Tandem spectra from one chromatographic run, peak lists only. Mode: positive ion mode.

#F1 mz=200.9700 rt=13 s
84.0809 3
84.9598 33
102.9699 5
116.9883 4
129.1025 4
134.9989 21
153.0094 9
162.9939 25
172.9785 11
190.9888 100
191.9897 9
200.9731 22

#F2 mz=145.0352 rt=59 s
62.9295 2
84.9599 100
97.0078 6
98.0602 4
102.9703 15
120.9809 4
121.9664 12
122.0193 70
126.9558 3

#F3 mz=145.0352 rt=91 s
84.9599 100
97.0077 6
102.9704 14
120.9809 4
121.9663 12
122.0193 68

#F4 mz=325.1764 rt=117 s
55.0550 6
98.8764 8
98.9043 8
150.1883 7
207.1137 57
207.1302 7
260.1245 8
261.1630 7
265.9805 7
325.1752 100

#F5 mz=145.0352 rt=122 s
62.9296 4
84.9599 100
97.0078 5
102.9704 15
120.9814 4
121.9664 20
122.0194 69

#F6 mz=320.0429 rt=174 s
82.1003 3
86.9565 3
222.0762 100
239.0787 10
320.0432 46

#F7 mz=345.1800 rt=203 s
53.9455 3
66.9331 3
74.0991 3
82.9708 3
178.0843 5
190.0845 23
202.0840 7
286.1873 3
327.1679 100
328.1709 6
345.1768 60

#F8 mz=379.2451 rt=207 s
148.8320 12
165.8805 12
241.1210 16
253.1594 16
259.1342 51
281.1143 15
299.1252 87
302.3002 14
314.2068 15
329.7251 14
379.2502 100

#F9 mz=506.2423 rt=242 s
74.9447 6
81.9578 6
87.0294 6
87.9631 6
140.9070 6
197.1715 7
309.1592 8
349.1359 7
419.2081 9
465.2155 34
483.2262 100

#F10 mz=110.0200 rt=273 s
67.0547 12
72.9377 3
77.9990 14
81.0704 3
87.0042 100
88.0049 4
96.0094 11

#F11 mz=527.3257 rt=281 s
83.9617 4
246.3083 6
259.1437 5
328.2026 10
342.2180 100
343.2219 5
370.2122 8
379.0671 5
384.2294 22
388.2241 18
402.2406 26
467.3031 5
481.2419 6
527.3298 63

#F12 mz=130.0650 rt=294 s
72.9373 3
77.9990 18
86.0060 10
87.0042 86
88.0760 7
88.9527 17
96.0095 11
97.0073 2
100.0226 2
106.8558 2
107.9506 2
108.0422 2
110.0213 2
111.0798 2
113.9637 22
128.0618 3
130.0651 100

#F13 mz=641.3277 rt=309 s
212.0659 39
224.0660 100
225.0695 4
315.1673 20
337.1499 63
338.1529 4
349.1503 10
641.3308 2

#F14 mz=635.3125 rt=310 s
164.0473 4
180.1024 5
224.0596 23
242.0696 7
254.0702 6
331.1352 17
343.1401 9
349.1437 100
350.1467 5
361.1424 5
367.1545 31
385.1441 8
456.2175 7
510.2258 13

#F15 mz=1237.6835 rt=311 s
54.9793 6
124.0595 7
125.8859 7
143.1596 7
144.1835 7
148.0737 10
202.0838 62
212.0657 14
224.0660 90
315.1687 100
315.2024 13
327.1680 17
337.1492 60
700.3060 8
720.5291 9
775.3459 9
1034.9583 8
1083.6215 10

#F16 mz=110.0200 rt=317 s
67.0546 12
77.9990 14
81.0702 2
87.0042 100
88.0044 5
96.0095 6
97.0097 4

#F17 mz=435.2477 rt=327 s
73.1042 5
121.1019 12
139.1118 13
221.8400 7
296.8847 6
385.9158 7
435.2473 100

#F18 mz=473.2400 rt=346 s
80.9481 100
82.9453 2
91.9088 3
95.0858 2
107.0293 2
210.8252 2
289.7362 2
373.1649 2
413.2379 9
414.2451 2
431.2447 15
432.2529 8
437.2633 14
449.2578 23
450.2617 11
473.2410 4

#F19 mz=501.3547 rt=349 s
61.9464 5
68.0109 7
128.0199 7
184.1472 6
188.8674 7
376.7143 7
387.0042 7
459.3477 11
460.3503 10
501.3542 100

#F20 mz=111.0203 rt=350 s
55.0548 2
72.9377 3
77.9990 13
83.0494 2
87.0042 100
88.0044 42
89.0021 2
96.0097 7
97.0096 25

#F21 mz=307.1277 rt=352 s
52.9943 3
90.9768 3
96.9983 3
105.0696 3
159.0395 64
270.1093 3
285.3073 3
307.1279 100

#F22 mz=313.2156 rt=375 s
74.9947 3
95.0854 5
119.0858 5
131.0855 4
145.1013 70
171.1171 4
185.0960 37
248.0187 4
253.1948 18
313.2141 100

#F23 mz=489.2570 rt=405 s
90.9768 31
202.8918 4
421.2693 100
422.2705 8
489.2568 15

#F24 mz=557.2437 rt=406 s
90.9767 66
235.8092 7
342.2595 9
380.2768 9
421.2687 100
434.8965 11
489.2553 16
547.6183 8

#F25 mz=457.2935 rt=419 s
65.8941 2
109.1011 4
115.0367 59
116.0402 4
144.8911 3
316.9213 3
433.7862 3
457.2870 100

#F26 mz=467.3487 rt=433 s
126.1652 7
262.9240 10
302.8379 7
335.3590 10
467.3539 100

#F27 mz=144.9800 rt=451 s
62.9295 20
103.9557 11
121.9663 100
144.9824 6

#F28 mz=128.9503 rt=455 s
77.0010 8
85.0071 100
86.0064 93
87.0191 8
88.0758 29
111.9685 24
112.9666 7
117.0249 6
128.9539 24

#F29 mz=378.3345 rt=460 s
75.0754 2
97.9520 2
184.8893 10
378.3345 100

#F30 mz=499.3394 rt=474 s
53.9350 2
88.0488 2
90.9767 20
96.9076 2
148.0673 2
158.9645 16
226.9527 18
270.2014 2
499.3393 100

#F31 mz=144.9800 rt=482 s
62.9295 19
103.9557 12
121.9663 100
144.9823 5

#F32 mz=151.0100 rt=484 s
77.9994 8
87.0042 100
88.0044 91
97.0098 38
110.0200 8
111.0207 10
113.9641 27
115.9645 11
131.9745 18
133.9751 6
138.9798 5

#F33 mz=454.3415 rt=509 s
123.9500 1
166.9490 1
172.0496 16
213.0894 2
305.2811 11
421.7718 1
441.6765 1
454.3419 100

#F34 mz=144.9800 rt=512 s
62.9295 20
103.9556 11
121.9662 100
144.9823 5

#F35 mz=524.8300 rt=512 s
67.9830 5
162.2032 5
184.8889 100
194.0482 6
208.9344 5
252.8765 48
316.2295 5
320.8645 24

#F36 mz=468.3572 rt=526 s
58.0063 1
89.9926 1
186.0654 14
305.2811 11
306.2849 1
341.2257 1
448.9508 1
468.3576 100

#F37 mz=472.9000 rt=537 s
64.9779 100
90.9768 12
184.8891 6
200.9525 80
347.0722 3
380.2870 3

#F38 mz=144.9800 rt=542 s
62.9296 19
103.9557 10
121.9663 100
144.9824 6

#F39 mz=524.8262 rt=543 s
70.3114 4
91.7330 5
120.2710 5
149.5360 4
179.4055 4
184.8892 100
252.8770 65
320.8638 30

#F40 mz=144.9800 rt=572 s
62.9295 18
103.9556 12
121.9663 100
144.9824 6

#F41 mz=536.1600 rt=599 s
73.0471 10
91.0575 18
149.0451 19
167.0556 40
195.9707 9
221.0854 2
223.0651 4
225.0426 6
239.0956 11
263.9565 8
281.0508 12
283.0320 4
299.0615 100
300.0618 11
331.9476 4
344.9767 14
359.0282 10
415.0356 7

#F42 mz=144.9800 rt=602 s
62.9295 17
103.9556 12
121.9662 100
144.9823 6

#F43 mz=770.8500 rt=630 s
70.1026 7
90.9769 45
158.9641 58
226.9517 100
236.7332 6
252.1590 6
261.8251 6
273.1931 7
306.7386 7
464.4415 8

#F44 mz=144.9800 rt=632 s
62.9295 19
103.9556 12
121.9662 100
144.9823 6

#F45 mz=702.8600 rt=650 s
76.1035 4
90.9767 64
116.8590 5
158.9639 59
187.8938 4
226.9519 100
228.8257 5
243.8501 5
362.9270 6
528.6516 4
554.4520 5
606.6211 5
612.5326 6

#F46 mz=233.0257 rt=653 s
51.9888 6
87.9770 56
104.0084 100
107.9863 7
147.0143 26
176.8087 7
178.8358 6
182.8861 7
190.1016 6

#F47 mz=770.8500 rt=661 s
76.0170 6
90.9768 46
158.9639 66
183.1549 6
226.9517 100
294.9374 9
647.0179 6
721.8623 7

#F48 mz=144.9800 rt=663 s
62.9295 20
103.9555 13
121.9661 100
144.9821 6

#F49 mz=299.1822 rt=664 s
75.0682 6
90.9769 6
162.9987 10
299.1826 100

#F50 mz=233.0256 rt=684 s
87.9771 52
104.0081 100
105.0038 9
147.0139 33

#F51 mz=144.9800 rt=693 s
62.9295 18
103.9557 11
121.9663 100
144.9823 5

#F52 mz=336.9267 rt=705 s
64.9779 100
90.9769 16
158.9644 7
200.9527 11

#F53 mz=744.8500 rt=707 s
64.9779 54
90.9768 6
158.9642 5
200.9524 100
226.9516 4
336.9274 21
404.9149 4

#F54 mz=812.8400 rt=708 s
64.9779 45
90.9767 10
158.9644 5
200.9524 100
226.9519 7
336.9280 18
404.9134 5

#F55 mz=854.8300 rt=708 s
64.9778 34
90.9770 17
102.9087 3
114.9728 3
158.9006 3
158.9645 7
174.9532 100
186.7961 3
200.9523 41
226.9518 16
230.2340 3
242.9407 14
288.7539 3
310.9268 29
317.3413 4
325.2619 3
371.7475 3
378.9165 24
391.2975 3
446.9034 7
536.0468 4
773.6898 4

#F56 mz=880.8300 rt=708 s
64.9779 45
90.9767 16
158.9646 10
183.1584 2
200.9525 100
226.9520 10
232.0624 2
325.8472 2
336.9280 29
372.6872 2
393.9721 2
404.9166 4
434.7686 2
499.7007 2
612.0381 2
747.3955 2

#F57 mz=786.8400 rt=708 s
50.9547 5
64.9779 33
90.9767 16
157.8570 6
158.9643 10
174.9530 100
200.9527 40
226.9515 12
242.9413 13
245.8057 7
252.8755 8
286.7374 7
310.9283 35
349.4326 6
355.3542 7
378.9139 14
407.1291 7
425.8976 8
432.7030 6
433.1589 8
474.5138 7

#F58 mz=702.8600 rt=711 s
51.9848 5
62.9796 5
90.9768 71
158.9644 46
226.9516 100
227.1341 6
297.0244 8

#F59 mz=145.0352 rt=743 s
62.9295 8
84.9598 68
97.0076 7
102.9704 10
103.9553 5
104.0087 3
120.9809 3
121.9662 43
122.0193 100
126.9554 7
145.0352 2

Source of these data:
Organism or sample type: Rattus norvegicus
Mass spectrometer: Q Exactive
Preparation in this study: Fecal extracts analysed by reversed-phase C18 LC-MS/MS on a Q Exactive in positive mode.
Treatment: control diet
Material: feces
Setting: chronic disruption of rhythms
Dataset: ONR Primary - Rat - fecal
MassIVE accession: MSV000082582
